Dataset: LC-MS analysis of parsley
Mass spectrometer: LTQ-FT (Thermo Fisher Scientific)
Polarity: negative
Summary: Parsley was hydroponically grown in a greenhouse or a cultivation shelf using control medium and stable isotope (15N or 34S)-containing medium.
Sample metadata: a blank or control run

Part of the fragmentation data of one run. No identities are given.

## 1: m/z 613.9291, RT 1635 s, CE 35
strong (>30%): 551.7440 570.8127 582.4832 597.0554 599.4937
medium (5-30%): 524.0110 567.3934

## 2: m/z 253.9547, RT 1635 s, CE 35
strong (>30%): 207.1630 208.1232 236.0129
medium (5-30%): 191.2138 210.0359 238.8041

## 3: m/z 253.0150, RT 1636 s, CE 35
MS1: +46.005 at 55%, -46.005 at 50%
strong (>30%): 206.9911
weak (<5%): 209.0356

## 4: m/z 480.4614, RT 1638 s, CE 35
strong (>30%): 332.7824 424.9746 435.2025 436.1031 461.8615 469.9419
medium (5-30%): 320.6730 392.9270 434.1675 462.7620

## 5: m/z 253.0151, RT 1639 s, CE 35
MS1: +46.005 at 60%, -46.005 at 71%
strong (>30%): 207.0193
medium (5-30%): 209.0058

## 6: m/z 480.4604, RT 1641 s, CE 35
strong (>30%): 393.8108 413.0118 434.0509 434.8743 457.3340
medium (5-30%): 212.8449 406.9481 435.8987 451.7055 462.0338

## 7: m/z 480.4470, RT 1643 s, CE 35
strong (>30%): 472.1117
medium (5-30%): 269.2931 334.0175 411.7217 431.9599 433.7487 435.4806 444.2677 457.0102 461.7213 462.8083 474.0350

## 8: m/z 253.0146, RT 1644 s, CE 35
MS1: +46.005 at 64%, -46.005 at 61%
strong (>30%): 207.0336
medium (5-30%): 209.1455

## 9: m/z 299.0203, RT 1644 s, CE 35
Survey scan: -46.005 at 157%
strong (>30%): 253.0298
medium (5-30%): 206.9717 280.9562 283.1943

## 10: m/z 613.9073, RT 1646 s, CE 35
strong (>30%): 604.2340
medium (5-30%): 566.6674 567.4524 577.6960 591.7427 594.2694 595.9789

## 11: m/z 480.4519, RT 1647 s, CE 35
strong (>30%): 433.8541 461.9936
medium (5-30%): 398.8738 409.0568 411.8771 434.8978 436.3308 442.9314 462.9033 470.7007 471.5404

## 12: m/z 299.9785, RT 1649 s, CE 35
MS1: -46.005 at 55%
strong (>30%): 254.1479 281.9795 283.2118
medium (5-30%): 207.1520 232.0534 255.0052 256.0816 272.1508 284.1038
weak (<5%): 169.0753

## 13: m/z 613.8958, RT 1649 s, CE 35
strong (>30%): 368.0959 549.7582 568.1091 581.5677 584.3166 590.8492 595.8459
medium (5-30%): 570.4455 577.4732

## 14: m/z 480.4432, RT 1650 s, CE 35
strong (>30%): 335.0226 384.7165 411.9372 412.8763 421.1969 433.8636 461.7801
medium (5-30%): 279.7665 373.8986 392.2327 422.9833 435.6869 437.0607 452.9535 459.7003 467.0692 471.1096

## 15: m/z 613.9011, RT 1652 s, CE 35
strong (>30%): 582.9362 595.4952 604.9200
medium (5-30%): 523.9387 555.7175 584.3453 590.4744 592.4625 599.8708 606.0255

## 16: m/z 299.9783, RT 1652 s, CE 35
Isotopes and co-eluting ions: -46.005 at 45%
strong (>30%): 253.0868 254.0619 281.1760
medium (5-30%): 207.2535 215.9111 256.1187 282.1740 283.1396 284.0070
weak (<5%): 229.9541 232.1340 268.0223 278.0397

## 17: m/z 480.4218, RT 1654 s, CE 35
strong (>30%): 379.1991 435.0749 461.8203
medium (5-30%): 389.2668 418.7548 433.7613 450.7194 453.0334 463.2614 465.8311
weak (<5%): 441.6616

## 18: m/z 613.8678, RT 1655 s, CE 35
strong (>30%): 569.3799 582.5870 596.0644
medium (5-30%): 461.2567 495.9409 525.8017 567.6392 604.3309

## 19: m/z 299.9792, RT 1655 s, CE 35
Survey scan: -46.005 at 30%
strong (>30%): 254.0266 282.2168 283.2565
medium (5-30%): 206.9609 215.2717 232.2242 239.2795 243.0714 252.0962 253.1315 256.0502 259.7753 281.0914
weak (<5%): 238.0497

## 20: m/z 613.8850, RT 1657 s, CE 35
strong (>30%): 357.0284 493.3002 539.7172 555.0695 575.8445 595.8840 604.6378

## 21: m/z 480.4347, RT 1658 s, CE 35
strong (>30%): 223.1163 381.3123 384.0099 436.2679 437.0977 444.9408 457.0226 461.9266 463.0502
medium (5-30%): 289.6810 351.0302 368.3985 390.9514 433.5245 464.9259

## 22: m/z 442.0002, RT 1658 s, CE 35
strong (>30%): 352.1161 367.7916 373.7175 396.0394 397.3005 424.0236
medium (5-30%): 205.0414

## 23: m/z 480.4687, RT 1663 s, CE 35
strong (>30%): 394.9272 411.8167 434.1116 436.8586 445.2852 461.9631 463.0217 471.8437
medium (5-30%): 379.6853 451.9033

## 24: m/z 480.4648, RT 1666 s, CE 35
strong (>30%): 395.1141 406.2566 434.4127 437.3244 456.9371 461.7364 462.4832
medium (5-30%): 280.9815 293.1449 349.1221 409.0358 412.0486 450.8883

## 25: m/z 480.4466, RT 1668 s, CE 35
strong (>30%): 415.9737 424.7764 434.1519 435.1235 449.4568 457.7481 462.4839
medium (5-30%): 331.2495 365.2825 388.2124 407.9892 411.4759 423.8373 437.3119

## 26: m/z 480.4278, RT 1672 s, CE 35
strong (>30%): 434.1099 465.1144 471.0830
medium (5-30%): 282.9998 366.2236 390.9702 426.7020 434.8866 435.8317 444.0904 452.8898 463.4029 465.7563

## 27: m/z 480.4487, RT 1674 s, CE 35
strong (>30%): 365.8231 458.4626 461.8998 471.3566
medium (5-30%): 316.9883 317.6893 392.7515 396.1632 400.9832 405.8913 421.9496 427.5122 435.0026 436.1529 463.3009

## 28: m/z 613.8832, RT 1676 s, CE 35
strong (>30%): 497.4663 570.0212 586.4590 588.1895 595.6661 596.8471 604.6873

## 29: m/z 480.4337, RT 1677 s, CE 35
strong (>30%): 408.7141 434.0197 435.9866 461.9238 462.9813 470.9135
medium (5-30%): 389.1764 390.3323 392.8586 411.9316 435.1778 436.6972 464.8683 465.9311 470.2926

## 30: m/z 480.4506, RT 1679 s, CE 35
strong (>30%): 348.1555 434.0251 435.7361 456.9830 462.1953 462.9523
medium (5-30%): 223.9146 280.9980 392.1859 408.0641 421.0382 431.8520 437.0240 448.9510 450.7958 451.7833 465.7807

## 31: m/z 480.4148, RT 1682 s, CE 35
strong (>30%): 461.8863
medium (5-30%): 390.7522 399.9726 412.9189 433.7904 436.8733 444.0127 454.8886 471.3614 472.2387

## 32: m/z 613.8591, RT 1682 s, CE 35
strong (>30%): 559.9191 595.2272
medium (5-30%): 511.2991 570.7158

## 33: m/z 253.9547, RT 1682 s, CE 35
strong (>30%): 207.0327 208.1808 235.9741
medium (5-30%): 210.2270 238.9541
weak (<5%): 179.8543

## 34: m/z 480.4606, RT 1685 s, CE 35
strong (>30%): 448.8994 461.6614
medium (5-30%): 363.0740 413.2148 420.6966 424.7616 434.0177 444.3808 454.9542 457.1292 462.8020
weak (<5%): 406.7373 452.1300

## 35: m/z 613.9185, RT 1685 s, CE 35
strong (>30%): 537.9105 567.7394 593.0922 595.6889
medium (5-30%): 468.1808 556.9946

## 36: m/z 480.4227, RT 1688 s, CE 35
strong (>30%): 436.8698 443.8321 457.2455 471.5325
medium (5-30%): 408.2466 412.7269 436.0668 462.9798

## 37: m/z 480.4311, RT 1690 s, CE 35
strong (>30%): 461.9647
medium (5-30%): 178.1508 418.8923 433.6887 443.4023 444.8326 447.0321 451.8391 462.6875 471.0361 471.9180

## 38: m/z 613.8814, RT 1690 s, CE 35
strong (>30%): 287.9962 478.0985 540.8254 570.6130 580.0222 589.5659 595.5818
medium (5-30%): 545.9947

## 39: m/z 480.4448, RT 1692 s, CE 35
strong (>30%): 195.9309 294.1566 436.2836 461.7437 470.7182 471.8244
medium (5-30%): 423.1142 443.7984

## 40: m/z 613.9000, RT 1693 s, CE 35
strong (>30%): 467.8152 524.2245 605.0943
medium (5-30%): 538.7351 551.9966
